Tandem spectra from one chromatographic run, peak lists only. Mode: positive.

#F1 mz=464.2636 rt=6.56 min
strong (>30%): 156.0334 242.1071 270.1011
medium (5-30%): 186.1492 206.0866 226.1303 253.1415 307.1885 309.2006 369.1705

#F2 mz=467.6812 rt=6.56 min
strong (>30%): 354.1888
medium (5-30%): 186.1492 254.1366
weak (<5%): 72.0804 276.1184

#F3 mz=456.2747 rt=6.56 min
strong (>30%): 156.0334 270.1011
medium (5-30%): 186.1492 201.0457 226.1303 253.1415 307.1885 309.2006 369.1705 384.1745

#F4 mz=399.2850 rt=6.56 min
strong (>30%): 186.1492 214.1440 314.1971 354.1888 399.2851
medium (5-30%): 72.0804 254.1366
weak (<5%): 232.1546 270.1011 276.1183

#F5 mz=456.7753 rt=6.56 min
strong (>30%): 156.0334 270.1011
medium (5-30%): 186.1492 201.0457 226.1303 253.1415 307.1885 309.2006 369.1705 384.1745

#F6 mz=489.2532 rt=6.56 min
strong (>30%): 354.1888
medium (5-30%): 186.1492 254.1366 467.2727 489.2539
weak (<5%): 276.1184

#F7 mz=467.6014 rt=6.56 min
strong (>30%): 354.1888
medium (5-30%): 186.1492 254.1366
weak (<5%): 72.0804 276.1184

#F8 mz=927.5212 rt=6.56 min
strong (>30%): 467.2727
medium (5-30%): 489.2539 911.5431 927.5215
weak (<5%): 186.1492 314.1971 354.1888 399.2851 445.2904 483.2387

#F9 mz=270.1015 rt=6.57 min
strong (>30%): 132.9037

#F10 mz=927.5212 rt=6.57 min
strong (>30%): 72.0804 186.1492 483.2387
medium (5-30%): 155.0681 467.2694 927.5215
weak (<5%): 55.0538 214.1440 240.1213 254.1317

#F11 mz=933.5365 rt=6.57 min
strong (>30%): 489.2539 911.5431 927.5215
medium (5-30%): 186.1492 214.1440 314.1971 399.2851 445.2904 483.2387 933.5353

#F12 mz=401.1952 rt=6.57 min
strong (>30%): 132.9037

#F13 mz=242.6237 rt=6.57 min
strong (>30%): 132.9037

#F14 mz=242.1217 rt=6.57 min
strong (>30%): 132.9037

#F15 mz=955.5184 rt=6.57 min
strong (>30%): 467.2727
medium (5-30%): 489.2539 911.5431 927.5215 955.5192
weak (<5%): 186.1492 314.1971 399.2851 445.2904 483.2387

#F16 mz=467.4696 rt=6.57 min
strong (>30%): 354.1888
medium (5-30%): 186.1492 254.1366
weak (<5%): 72.0804 276.1184

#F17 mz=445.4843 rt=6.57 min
strong (>30%): 354.1888
medium (5-30%): 186.1492 254.1366
weak (<5%): 72.0804 276.1184

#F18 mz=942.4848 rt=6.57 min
strong (>30%): 467.2727
medium (5-30%): 489.2539 911.5431 927.5215
weak (<5%): 186.1492 214.1440 314.1971 399.2851 445.2904 483.2387

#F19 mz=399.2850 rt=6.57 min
strong (>30%): 354.1888
medium (5-30%): 186.1492 254.1366
weak (<5%): 72.0804 276.1184

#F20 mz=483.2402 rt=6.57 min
strong (>30%): 354.1888
medium (5-30%): 254.1366 467.2727
weak (<5%): 276.1184

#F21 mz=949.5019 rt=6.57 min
strong (>30%): 489.2539 911.5431
medium (5-30%): 214.1440 399.2851 427.2801 445.2904 729.3522 933.5353 943.4925 949.5032

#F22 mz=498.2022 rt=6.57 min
strong (>30%): 354.1888
medium (5-30%): 186.1492 254.1366 467.2727 489.2539
weak (<5%): 276.1184

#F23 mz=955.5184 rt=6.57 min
strong (>30%): 483.2387 927.5215 949.5032
medium (5-30%): 354.0563 399.2851 483.7366 491.2602 545.2120 551.2279 933.5354

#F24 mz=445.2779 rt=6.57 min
strong (>30%): 354.1888
medium (5-30%): 186.1492 254.1366
weak (<5%): 72.0804 276.1184

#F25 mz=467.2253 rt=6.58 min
strong (>30%): 354.1888
medium (5-30%): 186.1492 254.1366
weak (<5%): 72.0804 276.1184

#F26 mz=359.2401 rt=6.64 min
strong (>30%): 359.2397

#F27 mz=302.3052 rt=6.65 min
strong (>30%): 268.2636
medium (5-30%): 302.3045

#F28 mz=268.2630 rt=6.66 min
strong (>30%): 268.2636

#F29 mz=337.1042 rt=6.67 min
strong (>30%): 277.2526

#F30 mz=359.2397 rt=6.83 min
strong (>30%): 359.2399

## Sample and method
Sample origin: Bacillus
Instrument: Waters Vion IMS QTof
Preparation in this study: Broth supernatant extracted with ethyl acetate, dried, resuspended in 1:1 acetonitrile:water with 1% formic acid, diluted in methanol, filtered. UPLC BEH C18 reversed phase, low pH, Vion IMS QTof.
This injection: strain: Bacillus phylogenetic group B1; material: fermentation broth supernatant; extract: ethyl acetate; chromatography: Reversed phase; ACQUITY UPLC BEH C18 (50 x 2.1mm,1.7um)
Data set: Metabolomics and Molecular Networking-Guided Screening of Bacillus-Derived Bioactive Compounds Against a Highly Lethal Vibrio Species
